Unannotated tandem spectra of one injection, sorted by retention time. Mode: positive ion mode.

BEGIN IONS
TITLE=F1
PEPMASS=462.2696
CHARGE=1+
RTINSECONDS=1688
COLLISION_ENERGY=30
51.0749 34
62.9684 35
88.1120 100
97.0644 67
99.0440 43
102.1272 45
113.0595 76
END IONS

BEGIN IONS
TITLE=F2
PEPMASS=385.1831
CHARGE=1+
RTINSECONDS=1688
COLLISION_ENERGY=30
70.1765 56
97.0646 100
103.2064 57
137.0564 87
146.4610 53
163.3594 53
END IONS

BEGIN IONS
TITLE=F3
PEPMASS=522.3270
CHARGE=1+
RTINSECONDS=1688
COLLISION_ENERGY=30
97.0639 100
99.0438 85
355.8615 84
399.4054 89
483.7780 79
END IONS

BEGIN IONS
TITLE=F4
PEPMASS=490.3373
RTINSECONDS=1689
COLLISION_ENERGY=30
59.0602 39
88.1121 100
129.0541 30
429.8851 27
END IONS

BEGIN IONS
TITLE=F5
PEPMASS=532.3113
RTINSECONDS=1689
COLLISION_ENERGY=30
56.9484 54
63.0183 63
88.1118 100
116.0316 49
281.1062 50
END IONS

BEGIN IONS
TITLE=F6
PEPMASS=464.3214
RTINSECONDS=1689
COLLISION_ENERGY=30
88.1119 96
90.0049 64
99.0438 100
461.9964 66
END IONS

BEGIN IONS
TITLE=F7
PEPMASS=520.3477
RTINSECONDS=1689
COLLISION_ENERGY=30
56.6148 87
66.7021 77
85.4217 82
94.4523 81
100.6931 98
103.0906 100
104.3740 89
110.8008 91
113.0596 89
123.0800 88
147.4319 87
END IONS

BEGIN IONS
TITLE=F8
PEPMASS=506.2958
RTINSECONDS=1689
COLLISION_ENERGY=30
65.0221 53
88.1122 93
97.0643 100
101.9974 51
112.8392 47
115.0757 61
486.2616 47
END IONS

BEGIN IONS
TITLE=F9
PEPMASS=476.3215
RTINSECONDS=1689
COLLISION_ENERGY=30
59.0603 100
74.0965 60
85.1060 57
88.1116 57
235.1768 54
301.0946 51
END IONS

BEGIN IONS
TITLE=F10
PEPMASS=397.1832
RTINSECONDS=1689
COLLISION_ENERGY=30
52.8120 98
55.8811 89
102.5627 77
182.9129 90
185.4456 100
214.6105 84
293.1349 88
382.1167 89
END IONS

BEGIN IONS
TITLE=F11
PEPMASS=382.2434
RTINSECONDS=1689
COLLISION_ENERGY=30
84.3838 90
97.6453 100
104.6819 87
154.7614 85
264.4224 90
END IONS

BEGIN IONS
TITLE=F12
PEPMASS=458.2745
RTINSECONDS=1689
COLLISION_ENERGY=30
63.0290 40
88.1120 100
102.1278 42
169.0865 51
END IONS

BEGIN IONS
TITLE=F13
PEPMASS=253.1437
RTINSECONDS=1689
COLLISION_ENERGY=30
59.7034 99
67.8788 89
80.9132 87
253.1414 100
END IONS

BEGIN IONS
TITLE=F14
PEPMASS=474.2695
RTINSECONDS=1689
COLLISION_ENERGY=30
59.0604 69
88.1119 100
346.7572 43
348.8451 40
END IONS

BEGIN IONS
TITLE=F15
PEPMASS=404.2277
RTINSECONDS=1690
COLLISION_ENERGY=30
59.0605 31
75.9039 29
83.0189 30
88.1118 100
97.0652 32
99.0443 33
110.1180 30
END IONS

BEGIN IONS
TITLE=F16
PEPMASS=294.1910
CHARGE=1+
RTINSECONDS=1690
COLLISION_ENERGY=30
57.6128 89
60.1925 80
63.4060 93
66.7342 79
67.9750 73
146.0654 100
183.3680 89
269.0789 87
END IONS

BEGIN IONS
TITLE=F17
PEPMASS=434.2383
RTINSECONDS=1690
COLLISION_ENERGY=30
74.0965 66
88.1121 100
97.0647 50
108.9087 30
115.0753 45
123.0799 43
124.0696 36
179.0672 41
328.3627 35
331.9639 32
411.0470 37
END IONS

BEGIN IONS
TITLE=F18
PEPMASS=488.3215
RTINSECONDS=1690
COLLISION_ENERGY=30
74.0962 43
84.0030 36
88.1121 100
329.2087 37
337.8171 35
348.1344 36
348.1891 34
377.2331 39
381.1852 39
END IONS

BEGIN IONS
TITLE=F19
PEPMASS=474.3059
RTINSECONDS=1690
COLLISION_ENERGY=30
59.0604 39
88.1119 100
99.0439 51
124.4497 40
228.4677 35
END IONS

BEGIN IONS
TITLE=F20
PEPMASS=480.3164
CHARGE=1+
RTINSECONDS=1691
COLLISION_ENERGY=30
75.5966 98
87.2325 95
130.2642 88
232.7214 100
406.2946 93
END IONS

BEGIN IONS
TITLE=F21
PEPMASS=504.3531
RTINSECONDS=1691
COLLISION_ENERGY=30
88.1121 100
97.0645 36
148.9603 31
244.2859 36
352.0888 31
END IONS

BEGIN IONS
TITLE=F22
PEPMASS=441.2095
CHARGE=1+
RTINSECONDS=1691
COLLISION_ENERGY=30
53.5272 88
66.5554 99
82.1198 99
215.8758 100
END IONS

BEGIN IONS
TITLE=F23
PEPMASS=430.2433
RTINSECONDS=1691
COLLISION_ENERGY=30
70.0146 33
88.1122 100
132.1019 32
259.7999 37
END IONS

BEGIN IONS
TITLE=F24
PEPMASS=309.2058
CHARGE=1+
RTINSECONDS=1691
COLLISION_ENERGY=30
93.0702 86
110.0486 93
137.8617 100
END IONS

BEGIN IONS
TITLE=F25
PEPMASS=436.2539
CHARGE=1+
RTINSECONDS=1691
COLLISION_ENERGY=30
66.0647 79
69.9110 91
74.0967 100
95.0447 90
END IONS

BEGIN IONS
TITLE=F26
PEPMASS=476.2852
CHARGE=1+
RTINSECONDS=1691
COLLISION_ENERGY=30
59.0602 90
63.1257 87
67.2237 76
88.1119 94
88.3004 84
92.8045 84
97.0645 100
98.2218 75
141.7966 78
155.6368 80
END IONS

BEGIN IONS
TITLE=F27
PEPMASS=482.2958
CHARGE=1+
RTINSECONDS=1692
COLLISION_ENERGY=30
88.9508 100
345.0578 93
465.2834 97
END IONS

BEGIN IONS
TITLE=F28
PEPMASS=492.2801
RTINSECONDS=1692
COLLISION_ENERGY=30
74.0963 100
86.2474 82
88.3960 82
102.3440 92
118.8267 80
130.9521 81
151.0556 84
242.5011 87
END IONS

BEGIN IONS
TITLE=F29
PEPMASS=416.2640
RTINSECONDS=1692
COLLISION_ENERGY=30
59.0602 51
76.9663 40
88.1119 100
123.0797 40
135.1188 39
END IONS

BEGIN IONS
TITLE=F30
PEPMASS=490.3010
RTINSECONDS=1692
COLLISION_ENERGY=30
56.9060 28
59.0605 28
88.1120 100
99.0434 33
200.8341 29
421.1725 29
END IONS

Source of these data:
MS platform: Thermo Orbitrap ID-X Tribrid
Study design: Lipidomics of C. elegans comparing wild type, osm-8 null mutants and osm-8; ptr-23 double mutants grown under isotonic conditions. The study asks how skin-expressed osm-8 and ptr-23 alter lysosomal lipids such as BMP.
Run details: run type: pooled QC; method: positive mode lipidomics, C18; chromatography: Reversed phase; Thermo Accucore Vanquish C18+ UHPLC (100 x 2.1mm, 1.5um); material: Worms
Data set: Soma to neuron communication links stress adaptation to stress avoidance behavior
